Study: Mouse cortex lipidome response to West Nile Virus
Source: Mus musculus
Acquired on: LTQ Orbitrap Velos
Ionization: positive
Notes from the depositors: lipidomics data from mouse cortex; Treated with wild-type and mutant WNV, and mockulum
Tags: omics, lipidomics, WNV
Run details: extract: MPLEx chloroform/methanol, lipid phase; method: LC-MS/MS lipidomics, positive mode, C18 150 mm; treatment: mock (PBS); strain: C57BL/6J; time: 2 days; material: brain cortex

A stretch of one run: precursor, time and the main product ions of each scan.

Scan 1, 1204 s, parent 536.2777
Product m/z    INTENSITY
183.947        9
280.974        8
433.251        8
434.176        26
435.114        100
435.743        6
475.319        10
480.321        14
490.333        5
491.280        9
495.149        25
503.070        9
518.373        31
519.245        28

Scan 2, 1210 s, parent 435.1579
Product m/z    INTENSITY
154.007        19
171.082        35
279.109        5
281.156        8
321.008        11
321.961        10
322.943        48
324.833        11
337.235        12
378.053        29
379.080        100
417.392        6
418.362        32
435.161        42

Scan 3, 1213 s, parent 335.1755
Product m/z    INTENSITY
89.127         6
108.927        5
169.007        5
181.206        7
212.959        10
231.175        14
243.105        32
274.075        5
275.258        10
276.155        10
279.109        100
284.689        13
305.120        8
317.263        49

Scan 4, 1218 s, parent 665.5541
Product m/z    INTENSITY
215.092        44
426.025        41
524.460        62
525.423        49
527.176        44
531.598        70
567.348        85
589.575        53
607.567        100
609.263        92
613.909        72
638.610        47
647.405        65
648.781        56

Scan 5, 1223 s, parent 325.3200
Product m/z    INTENSITY
95.085         62
97.101         57
109.101        85
123.116        99
207.815        45
217.195        82
252.892        44
253.212        100
311.762        44

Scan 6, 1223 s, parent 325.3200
Product m/z    INTENSITY
123.134        10
137.088        6
193.166        6
211.043        10
235.206        31
253.156        96
269.331        9
271.242        6
280.270        75
282.343        9
289.245        24
297.276        11
307.221        100
308.329        15

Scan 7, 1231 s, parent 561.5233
Product m/z    INTENSITY
245.242        8
246.194        9
263.169        7
264.167        15
265.297        5
280.198        45
281.180        100
282.152        40
364.228        31
365.229        61
473.498        5
501.366        6
543.309        19
544.437        8

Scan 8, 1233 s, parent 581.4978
Product m/z    INTENSITY
153.095        38
184.182        100
302.219        91
327.152        32
337.094        82
370.132        36
371.188        32
417.308        29
484.239        52
520.587        32
523.511        45
549.306        33
563.376        43
571.839        48

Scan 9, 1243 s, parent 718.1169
Product m/z    INTENSITY
503.302        11
504.285        23
558.446        6
576.584        11
657.569        8
658.457        12
659.527        7
661.171        15
673.818        6
674.552        10
682.460        5
685.513        6
699.443        54
700.467        100

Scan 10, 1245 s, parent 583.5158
Product m/z    INTENSITY
269.142        4
287.281        14
304.148        25
341.350        10
431.334        7
432.273        4
442.526        42
443.539        100
444.444        7
473.108        9
476.490        8
523.327        4
565.319        44
566.354        5

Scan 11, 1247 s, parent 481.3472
Product m/z    INTENSITY
151.185        6
169.088        6
267.178        6
295.338        9
339.415        9
341.337        17
352.321        5
393.431        11
409.372        23
410.352        16
421.228        100
463.341        26

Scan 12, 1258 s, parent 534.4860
Product m/z    INTENSITY
327.245        43
364.273        18
393.338        67
433.196        100
459.516        11
471.314        19
476.418        10
478.304        15
488.541        25
489.264        89
502.245        16
512.890        23
516.458        76
517.413        17

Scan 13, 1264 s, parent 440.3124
Product m/z    INTENSITY
155.010        2
266.284        71
267.287        37
268.290        100
284.294        32
285.297        19
286.300        60
364.261        3
365.261        5
366.266        20
420.288        3
422.292        63

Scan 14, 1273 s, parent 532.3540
Product m/z    INTENSITY
95.085         3
109.101        1
110.060        6
119.085        2
138.091        1
319.109        14
375.171        100
391.319        10
431.233        25
487.297        3

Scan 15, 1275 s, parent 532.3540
Product m/z    INTENSITY
357.343        2
371.380        2
375.332        1
385.421        3
391.314        29
431.156        22
447.157        2
469.325        7
474.443        1
487.266        100
488.223        1
514.359        5
515.419        2

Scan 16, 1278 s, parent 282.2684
Product m/z    INTENSITY
149.081        1
157.068        1
165.161        2
167.139        1
180.207        1
181.131        2
184.214        1
185.195        1
226.202        1
245.243        2
246.272        6
247.192        38
264.223        15
265.206        100

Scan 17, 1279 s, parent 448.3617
Product m/z    INTENSITY
116.862        5
149.024        6
168.990        5
171.138        100
184.073        7
218.823        4
292.300        14
293.303        17
294.307        19
302.246        10
364.825        4
430.368        18
431.374        12
446.340        4

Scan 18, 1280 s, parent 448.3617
Product m/z    INTENSITY
166.097        3
171.136        100
184.132        4
289.229        4
302.198        4
328.824        4
371.370        3
385.160        4
390.142        5
393.149        4
403.323        64
430.407        15
431.355        11
432.298        7

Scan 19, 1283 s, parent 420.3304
Product m/z    INTENSITY
123.003        11
192.083        6
223.143        20
251.086        11
266.292        46
274.979        17
289.174        9
328.389        7
349.208        12
365.334        37
367.676        13
376.217        15
402.316        100
403.276        74

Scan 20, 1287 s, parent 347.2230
Product m/z    INTENSITY
144.120        2
170.063        10
204.139        2
206.033        26
208.208        2
264.139        41
330.194        100
331.333        1

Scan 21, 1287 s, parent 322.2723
Product m/z    INTENSITY
153.037        13
212.759        16
235.014        13
237.018        27
239.057        31
266.224        8
276.069        28
322.269        100

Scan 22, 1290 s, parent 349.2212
Product m/z    INTENSITY
142.046        2
170.150        13
206.041        4
207.045        4
208.023        40
264.214        2
265.074        3
266.090        43
331.185        4
332.143        100
333.034        1

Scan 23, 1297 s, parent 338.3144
Product m/z    INTENSITY
85.081         9
157.028        11
205.079        10
209.067        11
212.181        16
221.197        12
238.100        10
247.200        13
254.165        13
258.206        8
293.197        13
303.250        57
320.352        100
321.353        94

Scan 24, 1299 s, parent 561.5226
Product m/z    INTENSITY
280.208        83
281.213        97
282.189        54
470.407        18
487.256        38
498.431        20
501.499        19
516.379        17
518.425        17
526.535        21
527.476        16
529.416        53
543.524        100
544.538        50

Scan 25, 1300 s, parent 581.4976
Product m/z    INTENSITY
255.114        11
302.212        15
392.381        47
393.341        73
440.359        100
507.379        14
521.469        17
523.430        16
525.131        11
536.531        8
537.600        11
538.312        9
563.388        76
564.318        20

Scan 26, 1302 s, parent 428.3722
Product m/z    INTENSITY
249.303        1
267.227        13
318.859        2
369.281        100
428.378        76

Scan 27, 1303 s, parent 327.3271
Product m/z    INTENSITY
98.984         68
109.101        7
174.992        18
264.276        7
274.261        9
282.278        100
292.271        12

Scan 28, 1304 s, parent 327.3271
Product m/z    INTENSITY
132.968        10
169.031        19
175.012        8
225.127        19
250.954        57
264.178        11
267.326        8
269.149        8
282.311        69
283.313        19
291.273        8
292.294        49
309.227        54
310.262        100

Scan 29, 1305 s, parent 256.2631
Product m/z    INTENSITY
102.119        66
157.059        26
158.192        26
162.119        100
175.091        19
197.164        24
200.136        66
214.073        52
248.956        21

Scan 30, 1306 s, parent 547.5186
Product m/z    INTENSITY
104.106        2
146.981        100
147.984        8
152.107        1
184.071        1
286.279        1
340.292        1
341.304        13
342.307        53
364.288        2
487.277        8
488.281        68

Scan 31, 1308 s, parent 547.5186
Product m/z    INTENSITY
342.252        1
487.306        19
488.253        100
489.124        2
529.445        3
530.424        3

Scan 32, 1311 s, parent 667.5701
Product m/z    INTENSITY
250.210        64
361.141        29
381.715        48
383.282        42
428.383        45
498.202        40
545.116        48
549.374        40
568.566        47
584.292        38
587.353        82
609.451        29
624.627        50
650.230        100

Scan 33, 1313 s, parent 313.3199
Product m/z    INTENSITY
95.112         26
130.967        16
149.085        24
173.986        17
239.060        27
253.147        46
295.136        100

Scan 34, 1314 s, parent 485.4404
Product m/z    INTENSITY
165.104        16
165.967        28
287.258        18
335.177        11
349.243        23
391.357        12
427.084        10
429.350        100
443.892        24
467.495        72

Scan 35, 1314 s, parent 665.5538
Product m/z    INTENSITY
116.151        4
180.056        4
184.073        100
185.076        12
189.777        3
194.114        4
227.174        6
341.305        17
341.913        3
342.307        16
396.904        4
428.287        4
553.339        6
622.672        4

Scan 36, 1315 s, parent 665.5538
Product m/z    INTENSITY
183.958        25
276.083        24
296.273        47
325.228        21
342.262        17
353.333        15
524.496        37
589.556        46
607.556        100
609.526        17
613.180        17
623.389        22
647.455        62
648.431        29

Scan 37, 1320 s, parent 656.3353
Product m/z    INTENSITY
203.237        2
265.040        2
267.182        3
285.174        3
372.138        2
515.347        10
558.588        2
567.396        3
583.417        1
611.452        24
613.226        2
638.332        8
639.337        100
656.341        3

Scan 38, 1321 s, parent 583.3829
Product m/z    INTENSITY
147.116        9
148.120        6
239.046        5
240.050        5
337.023        22
338.026        28
339.027        26
393.085        14
394.088        32
395.091        39
470.120        14
471.122        25
526.182        26
527.185        100

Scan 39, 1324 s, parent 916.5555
Product m/z    INTENSITY
92.990         1
184.073        5
245.224        2
263.235        2
280.266        2
337.022        2
393.085        8
399.397        1
469.098        2
525.178        25
581.241        100
637.303        32
649.779        1
782.948        1

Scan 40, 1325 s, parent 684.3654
Product m/z    INTENSITY
347.669        2
353.158        2
378.095        2
394.088        5
395.087        3
430.733        2
469.092        3
525.164        7
526.179        15
527.185        20
581.252        4
582.245        33
583.247        100
639.308        30

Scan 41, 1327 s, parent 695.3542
Product m/z    INTENSITY
227.070        37
428.203        32
555.435        100
641.308        42
659.370        33
678.363        42

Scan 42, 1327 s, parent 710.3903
Product m/z    INTENSITY
195.138        38
199.168        56
289.002        30
368.201        78
447.320        59
520.162        33
540.358        49
596.657        56
599.578        60
612.601        57
630.458        100
654.562        75
692.551        97
693.248        33

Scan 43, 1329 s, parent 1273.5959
Product m/z    INTENSITY
469.223        2
525.105        15
581.269        42
637.317        100
638.484        1

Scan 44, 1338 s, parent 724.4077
Product m/z    INTENSITY
303.852        59
538.303        7
626.571        32
679.618        99
694.427        32
706.565        64
718.437        100

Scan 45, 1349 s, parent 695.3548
Product m/z    INTENSITY
184.080        51
226.089        21
382.373        24
393.442        23
551.610        30
574.247        25
597.439        43
599.460        19
636.299        19
637.721        24
659.735        20
662.468        34
676.305        40
677.501        100

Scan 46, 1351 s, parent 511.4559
Product m/z    INTENSITY
153.036        13
169.002        14
230.171        21
255.054        20
408.289        19
428.403        13
437.104        32
451.304        14
455.386        17
466.555        17
467.370        20
475.535        30
479.292        17
493.466        100

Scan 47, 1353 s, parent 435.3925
Product m/z    INTENSITY
109.149        2
154.058        42
171.084        100
171.867        1
322.958        2
379.218        2
400.447        4
417.424        6
418.343        79

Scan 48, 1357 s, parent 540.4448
Product m/z    INTENSITY
128.976        16
143.148        16
254.882        18
259.302        53
342.352        35
370.267        20
374.360        20
394.203        41
485.238        100
497.599        38
498.397        17
504.657        31
522.557        34
523.447        82

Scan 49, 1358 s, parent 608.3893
Product m/z    INTENSITY
135.068        2
184.030        100
324.147        3
329.339        3
342.034        8
449.352        13
505.174        8
551.363        3
552.314        11
572.856        3
583.558        2
586.203        4
590.444        14
591.593        4

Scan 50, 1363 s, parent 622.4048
Product m/z    INTENSITY
184.088        67
197.021        7
228.895        8
265.100        8
339.972        100
342.364        7
466.384        8
481.257        8
503.323        9
519.154        7
563.248        9
566.504        17
575.351        7
594.347        8

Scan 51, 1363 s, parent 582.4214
Product m/z    INTENSITY
147.117        22
148.120        14
163.015        5
239.046        20
240.050        13
296.113        5
337.023        98
338.026        60
393.085        53
394.089        58
469.116        19
470.120        45
525.179        15
526.183        100

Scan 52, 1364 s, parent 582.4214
Product m/z    INTENSITY
342.135        2
394.242        1
397.346        10
441.315        7
470.217        2
519.576        1
523.505        1
524.473        23
525.333        19
526.201        100
527.181        14
537.426        2
564.409        3
565.317        2

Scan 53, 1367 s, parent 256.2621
Product m/z    INTENSITY
102.067        19
116.076        8
125.157        2
130.119        2
135.150        4
144.187        3
158.147        2
172.163        2
176.944        2
200.210        3
202.166        2
219.249        3
239.111        1
256.261        100

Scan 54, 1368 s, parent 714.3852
Product m/z    INTENSITY
183.927        2
283.349        1
474.506        1
508.228        2
524.239        2
555.514        1
573.595        2
655.317        1
669.295        100
670.223        4
682.431        2
695.927        2
696.559        3
697.558        3

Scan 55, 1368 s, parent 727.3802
Product m/z    INTENSITY
104.106        4
184.073        100
219.173        24
227.200        6
256.261        5
278.692        4
341.304        6
369.181        35
402.277        5
557.206        19
613.267        81
617.216        4
669.329        93
727.376        6

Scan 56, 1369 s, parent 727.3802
Product m/z    INTENSITY
387.275        13
433.451        16
458.325        30
461.193        12
462.514        16
585.574        19
628.560        100
629.541        34
639.556        12
667.808        29
669.389        44
670.216        20
708.597        42
709.474        40

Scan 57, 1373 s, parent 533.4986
Product m/z    INTENSITY
210.995        2
276.938        2
278.194        100
379.262        3
432.152        10
449.472        3
459.538        3
474.976        5
487.422        10
488.394        58
489.158        3
497.137        3
515.433        11
516.440        6

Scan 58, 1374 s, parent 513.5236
Product m/z    INTENSITY
256.324        50
257.205        100
258.207        55
258.892        1
329.218        1
423.330        2
450.446        2
455.375        2
495.342        9
496.313        2
511.680        1

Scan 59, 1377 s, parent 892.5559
Product m/z    INTENSITY
104.107        6
184.073        100
185.077        6
256.262        41
257.266        22
341.305        6
393.082        8
525.181        20
581.241        96
636.293        19
637.298        52
709.464        44
751.474        6
833.453        8

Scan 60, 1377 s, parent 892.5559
Product m/z    INTENSITY
472.297        8
529.423        7
637.303        20
669.402        9
707.313        8
709.620        14
751.403        22
762.873        9
769.496        20
788.387        7
805.591        7
833.591        100
849.463        25
874.580        87

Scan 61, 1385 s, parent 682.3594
Product m/z    INTENSITY
131.086        2
147.116        2
184.073        16
185.076        4
186.078        2
239.044        1
337.022        9
341.305        2
393.085        21
416.143        1
469.116        5
525.179        41
581.240        100
637.303        11

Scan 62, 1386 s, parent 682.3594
Product m/z    INTENSITY
341.218        54
398.146        20
413.997        18
416.104        19
423.937        22
498.600        18
541.508        82
584.499        27
585.276        29
623.273        19
663.470        21
664.453        100
665.742        19
666.574        24

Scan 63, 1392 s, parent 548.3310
Product m/z    INTENSITY
128.139        1
264.037        5
282.046        3
341.293        100
443.229        1
489.465        2
526.297        1
529.498        2
530.412        4
538.046        1
539.206        1

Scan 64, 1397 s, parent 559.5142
Product m/z    INTENSITY
417.189        4
418.361        35
419.328        4
461.294        6
462.424        10
498.310        6
499.314        7
501.448        10
514.290        4
515.610        6
541.400        100
542.346        22
550.273        38
551.056        10

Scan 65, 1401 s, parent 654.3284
Product m/z    INTENSITY
327.073        100
332.146        22
341.290        26
342.201        42
385.289        25
462.409        27
506.207        20
513.553        34
556.744        47
567.415        52
584.339        22
599.272        20
611.329        27
636.569        75

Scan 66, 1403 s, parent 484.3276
Product m/z    INTENSITY
95.086         3
103.902        2
143.172        2
146.907        2
155.010        4
184.073        2
212.121        2
232.114        2
312.317        3
341.304        27
342.308        22
343.310        100

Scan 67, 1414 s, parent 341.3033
Product m/z    INTENSITY
109.149        41
123.142        25
139.068        8
165.120        8
247.260        14
249.211        28
267.201        58
285.332        100
286.300        8
307.213        12
323.353        41
324.021        9
324.922        16
331.184        10

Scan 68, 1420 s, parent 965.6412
Product m/z    INTENSITY
227.115        12
341.269        15
342.347        14
343.312        6
464.295        17
465.271        22
466.291        14
482.328        80
483.330        100
484.315        61
913.167        5
947.710        27
948.733        4
965.643        8

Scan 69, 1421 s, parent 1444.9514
Product m/z    INTENSITY
775.358        25
813.275        14
858.622        26
867.370        20
1070.466       29
1117.454       100
1281.608       22
1311.648       29
1340.771       43
1383.247       27
1384.765       15
1392.192       17
1401.139       22
1408.035       25

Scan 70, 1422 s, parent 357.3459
Product m/z    INTENSITY
247.221        19
266.913        16
267.995        13
268.995        100
269.992        19
273.278        20
312.338        23
315.220        8
341.296        51
342.116        13

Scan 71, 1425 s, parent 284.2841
Product m/z    INTENSITY
139.153        2
143.135        2
150.157        3
151.077        2
158.026        2
164.188        2
171.148        3
192.094        2
199.237        2
247.251        6
248.206        19
249.227        48
266.235        32
267.215        100

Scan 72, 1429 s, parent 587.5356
Product m/z    INTENSITY
320.026        32
321.077        17
341.322        47
342.336        66
395.339        51
396.243        100
446.372        18
447.335        35
489.333        35
513.377        15
527.336        29
542.335        57
569.384        91
570.323        43

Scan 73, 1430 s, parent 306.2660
Product m/z    INTENSITY
91.021         1
166.967        1
166.984        1
211.234        1
218.841        1
294.733        1
306.267        100

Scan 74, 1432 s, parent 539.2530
Product m/z    INTENSITY
131.081        2
144.038        2
158.985        36
174.914        15
231.002        27
253.070        17
272.992        1
287.176        2
455.041        3
455.859        1
483.201        100

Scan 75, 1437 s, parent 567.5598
Product m/z    INTENSITY
237.095        15
284.279        11
332.409        9
341.319        11
425.428        33
426.369        100
440.332        12
474.684        7
477.274        12
483.225        8
495.660        14
523.402        17
531.313        8
549.474        71

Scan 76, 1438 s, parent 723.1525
Product m/z    INTENSITY
95.860         6
108.892        6
184.073        100
186.001        7
203.200        6
267.090        7
282.278        6
301.251        75
341.304        7
441.880        9
445.154        7
471.310        7
625.509        7
634.921        7

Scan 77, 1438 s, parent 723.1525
Product m/z    INTENSITY
184.129        20
343.421        17
581.469        58
582.537        25
607.339        21
624.507        72
625.454        29
652.488        36
666.498        25
679.558        21
690.432        48
691.935        19
704.414        100
705.625        45

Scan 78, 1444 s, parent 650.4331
Product m/z    INTENSITY
184.018        42
283.162        9
341.193        9
369.221        31
385.004        10
477.528        9
505.333        20
524.360        51
525.239        17
527.440        14
563.392        8
632.486        13
633.490        21
650.442        100

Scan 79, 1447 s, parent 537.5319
Product m/z    INTENSITY
136.942        32
159.057        6
215.921        9
256.117        20
272.006        100
321.054        7
342.190        24
407.390        18
461.155        43
482.260        33
488.312        16
519.247        11
520.268        34
534.352        59

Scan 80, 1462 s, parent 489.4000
Product m/z    INTENSITY
401.055        51
457.361        100
458.446        59
471.360        51

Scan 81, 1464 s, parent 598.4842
Product m/z    INTENSITY
244.172        4
339.335        4
341.263        9
367.372        8
392.959        4
513.283        3
528.460        5
542.282        6
543.153        3
554.446        4
579.832        7
580.515        6
581.364        32
598.493        100

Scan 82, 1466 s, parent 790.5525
Product m/z    INTENSITY
184.028        18
414.340        11
550.281        5
605.616        31
649.548        28
667.585        12
703.386        11
730.858        6
732.504        10
747.534        14
754.585        12
758.477        12
772.502        100
773.299        17

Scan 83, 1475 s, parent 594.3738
Product m/z    INTENSITY
142.069        2
172.136        1
237.251        2
338.224        7
339.956        8
341.305        79
392.275        6
440.454        2
453.344        6
464.309        27
482.327        100
575.544        3
576.419        17
594.377        12

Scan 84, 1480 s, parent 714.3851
Product m/z    INTENSITY
181.025        38
184.073        31
189.031        7
191.142        5
227.046        8
245.093        13
257.056        4
283.108        22
313.119        59
369.181        100
501.143        6
557.205        56
613.267        54
669.330        13

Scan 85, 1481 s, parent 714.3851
Product m/z    INTENSITY
448.545        40
520.927        48
524.386        51
572.579        36
577.606        28
594.598        52
602.419        28
615.916        44
616.565        48
651.380        28
654.414        34
658.410        71
670.516        100
671.342        30

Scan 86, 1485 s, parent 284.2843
Product m/z    INTENSITY
97.128         2
136.107        2
150.057        2
151.081        3
164.117        2
178.195        2
200.254        2
213.132        2
214.202        3
228.264        2
247.220        7
249.231        50
266.254        38
267.218        100

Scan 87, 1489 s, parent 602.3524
Product m/z    INTENSITY
165.949        16
219.131        4
241.261        2
313.250        1
319.252        1
341.285        1
384.136        50
385.292        1
392.292        3
447.408        1
461.278        2
546.728        1
584.399        3
602.348        100

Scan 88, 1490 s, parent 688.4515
Product m/z    INTENSITY
184.054        100
188.196        16
223.070        16
304.281        18
409.154        21
417.673        26
503.667        22
547.556        17
565.396        39
590.495        25
603.067        29
645.350        22
646.375        22
669.562        27

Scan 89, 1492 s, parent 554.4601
Product m/z    INTENSITY
296.276        11
341.282        15
389.098        27
413.264        11
446.402        11
452.390        15
454.144        27
457.917        26
467.361        14
498.972        18
527.460        13
536.306        47
537.669        21
554.457        100

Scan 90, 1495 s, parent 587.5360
Product m/z    INTENSITY
313.384        17
392.346        94
447.288        47
489.262        100
499.337        17
513.458        23
521.567        14
526.491        17
531.328        70
544.612        44
545.286        73
546.049        14
569.352        80
570.337        31

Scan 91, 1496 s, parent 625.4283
Product m/z    INTENSITY
120.064        5
219.174        26
229.962        8
249.257        7
284.892        5
297.319        6
316.222        11
318.239        16
323.865        7
415.716        8
578.472        61
593.464        100
623.396        6
